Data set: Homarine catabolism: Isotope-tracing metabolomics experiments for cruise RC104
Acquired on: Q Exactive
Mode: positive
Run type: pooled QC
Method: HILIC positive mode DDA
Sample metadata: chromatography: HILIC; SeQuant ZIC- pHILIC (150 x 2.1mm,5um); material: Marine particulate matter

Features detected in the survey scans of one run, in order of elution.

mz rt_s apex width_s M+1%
210.113 183 6.8e3 18 -
148.097 185 1.9e4 39 -
126.055 186 7.8e3 25 -
264.108 189 2.2e4 61 -
170.970 190 1.4e4 31 -
229.071 190 8.1e3 65 -
292.139 194 2.7e4 61 -
334.310 194 6.6e3 138 -
96.064 195 7.9e3 65 -
268.147 199 1.2e4 19 -
203.934 199 8.5e3 175 -
215.088 201 9.7e3 47 -
289.012 202 1.3e4 38 -
332.072 202 1.1e4 34 -
140.082 202 7.6e3 110 -
287.014 204 1.4e4 32 -
330.264 204 6.9e3 21 -
680.480 204 6.6e3 59 -
87.056 205 5.8e4 24 -
306.038 205 6.8e3 35 -
142.098 207 1.6e4 28 -
316.188 207 1.0e4 175 -
93.034 207 7.3e3 191 -
82.066 210 1.3e4 38 -
334.070 210 1.1e4 34 -
134.081 211 2.1e4 21 -
158.097 211 8.6e3 78 -
225.121 211 7.9e3 50 -
159.030 211 6.5e3 21 -
212.128 211 6.5e3 12 -
208.919 211 6.5e3 47 -
199.169 213 8.0e3 166 -
610.184 214 6.7e3 78 -
192.123 216 1.4e4 38 -
204.123 216 7.2e3 26 -
74.061 217 2.0e4 44 -
179.970 217 7.3e3 25 -
203.139 219 6.4e4 49 12
139.073 219 1.4e4 21 -
215.089 219 1.3e4 66 -
124.041 222 1.1e4 46 -
342.176 222 8.2e3 37 -
328.160 223 7.2e3 29 -
166.108 223 6.8e3 63 -
163.075 224 6.5e3 50 -
246.037 226 9.7e3 47 -
178.072 227 1.2e4 19 -
210.080 227 1.1e4 26 -
219.123 227 9.3e3 47 -
155.034 229 1.5e4 26 -
75.056 229 1.5e4 35 -
213.094 229 7.1e3 73 -
141.066 230 1.4e4 41 -
137.065 230 1.0e4 35 -
485.334 230 1.0e4 32 -
212.033 230 7.4e3 179 -
227.139 232 1.2e4 43 -
253.106 233 1.9e4 32 -
145.097 235 5.3e4 28 -
245.150 235 6.5e3 38 -
128.071 236 3.7e4 29 -
170.093 236 7.5e3 31 -
253.128 238 8.8e3 31 -
257.063 239 9.3e3 34 -
189.132 239 8.3e3 32 -
142.123 241 4.0e4 40 -
233.150 241 2.3e4 63 -
270.155 241 1.5e4 22 -
168.066 241 8.1e3 29 -
227.154 241 7.8e3 91 -
279.045 242 2.1e4 31 -
144.066 242 1.4e4 129 -
281.150 242 9.7e3 32 -
344.299 242 7.9e3 37 -
233.186 244 4.8e4 28 14
210.111 244 8.5e3 25 -
140.107 244 7.1e3 81 -
206.067 245 7.2e3 23 -
124.112 246 1.8e4 45 -
229.155 246 1.4e4 50 -
125.096 246 1.3e4 43 -
86.097 248 1.5e4 54 -
104.037 248 1.4e4 274 -
162.907 249 2.0e4 192 -
267.134 249 6.7e3 47 -
93.045 251 5.9e4 46 -
205.107 254 1.5e4 31 -
161.129 254 8.4e3 38 -
132.056 254 7.2e3 166 -
223.118 255 2.0e4 27 -
101.035 255 7.0e3 31 -
221.096 258 1.0e4 50 -
204.087 258 6.9e3 46 -
213.094 258 6.9e3 28 -
170.129 260 9.8e3 98 -
230.139 261 1.3e4 38 -
156.954 261 1.3e4 24 -
189.123 263 3.9e4 67 -
194.067 263 1.2e4 28 -
170.154 263 7.0e3 32 -
126.046 264 7.7e3 25 -
116.127 264 6.5e3 107 -
112.051 266 1.5e4 138 -
211.107 266 9.6e3 9 -
81.045 267 5.6e4 227 -
131.057 267 9.6e3 24 -
372.249 270 2.7e4 41 -
125.037 270 1.7e4 28 -
127.050 270 1.2e4 25 -
521.359 270 7.5e3 19 -
128.047 271 1.4e4 26 -
213.095 273 6.9e3 15 -
149.071 274 1.1e4 34 -
112.095 274 9.5e3 205 -
217.107 276 3.5e4 6 -
202.180 276 3.5e4 6 -
280.175 276 2.4e4 16 -
173.081 276 1.8e4 7 -
141.088 276 1.7e4 22 -
212.149 276 1.6e4 9 -
73.077 276 1.3e4 216 -
102.067 276 1.1e4 19 -
210.101 276 9.4e3 18 -
354.337 276 9.1e3 51 -
258.279 276 8.7e3 142 -
242.223 276 8.1e3 29 -
246.243 276 6.7e3 44 -
239.149 276 6.6e3 19 -
353.353 276 6.6e3 20 -
231.251 276 6.5e3 41 -
340.348 276 6.4e3 29 -
144.138 277 4.3e4 28 -
246.054 277 1.6e4 24 -
226.129 279 3.4e4 44 -
176.092 279 1.7e4 44 -
202.217 279 8.4e3 87 -
231.085 279 7.4e3 26 -
262.165 279 6.7e3 34 -
117.103 280 1.2e4 42 -
188.067 280 8.1e3 22 -
147.081 283 6.6e3 34 -
78.956 285 1.6e4 188 -
211.108 285 1.3e4 22 -
219.048 286 1.6e4 7 -
137.069 288 2.3e4 26 -
521.358 288 6.6e3 29 -
271.108 289 1.2e4 29 -
272.111 289 7.2e3 44 -
193.095 289 7.1e3 166 -
214.065 291 5.2e4 35 13
270.111 291 9.6e3 23 -
127.033 291 8.6e3 31 -
192.175 292 1.1e4 210 -
174.185 292 8.7e3 67 -
238.180 292 6.7e3 29 -
269.101 294 4.0e4 38 -
271.102 294 1.0e4 38 -
321.166 294 6.9e3 25 -
142.052 294 6.6e3 51 -
272.105 295 8.2e3 20 -
232.154 296 2.3e4 44 -
276.108 296 1.4e4 36 -
237.196 296 7.9e3 48 -
182.165 296 7.7e3 92 -
134.118 296 7.5e3 31 -
213.094 296 7.3e3 6 -
163.097 296 7.0e3 28 -
93.022 296 6.8e3 53 -
270.105 298 1.8e4 26 -
165.070 298 7.1e3 6 -
106.972 299 7.9e3 154 -
213.139 299 6.5e3 42 -
256.059 301 6.7e3 120 -
211.108 302 1.1e4 16 -
140.143 302 8.6e3 48 -
270.098 302 7.8e3 32 -
354.337 302 6.9e3 7 -
160.062 304 1.1e4 34 -
680.480 304 8.5e3 110 -
475.297 304 8.1e3 148 -
240.884 304 6.6e3 134 -
176.035 305 1.1e4 26 -
140.069 307 1.5e4 26 -
493.327 307 9.2e3 80 -
146.064 307 8.2e3 26 -
120.102 308 3.1e4 28 -
119.035 308 3.0e4 29 -
141.066 308 1.9e4 28 -
121.089 308 8.7e3 191 -
143.066 308 7.3e3 21 -
96.064 308 6.9e3 109 -
109.085 308 6.6e3 33 -
139.066 309 7.1e4 31 -
140.063 309 5.2e4 29 -
149.931 309 9.7e3 41 -
135.653 309 9.5e3 16 -
142.063 309 9.1e3 22 -
136.473 309 8.0e3 19 -
347.149 309 7.8e3 19 -
140.056 311 1.9e4 22 -
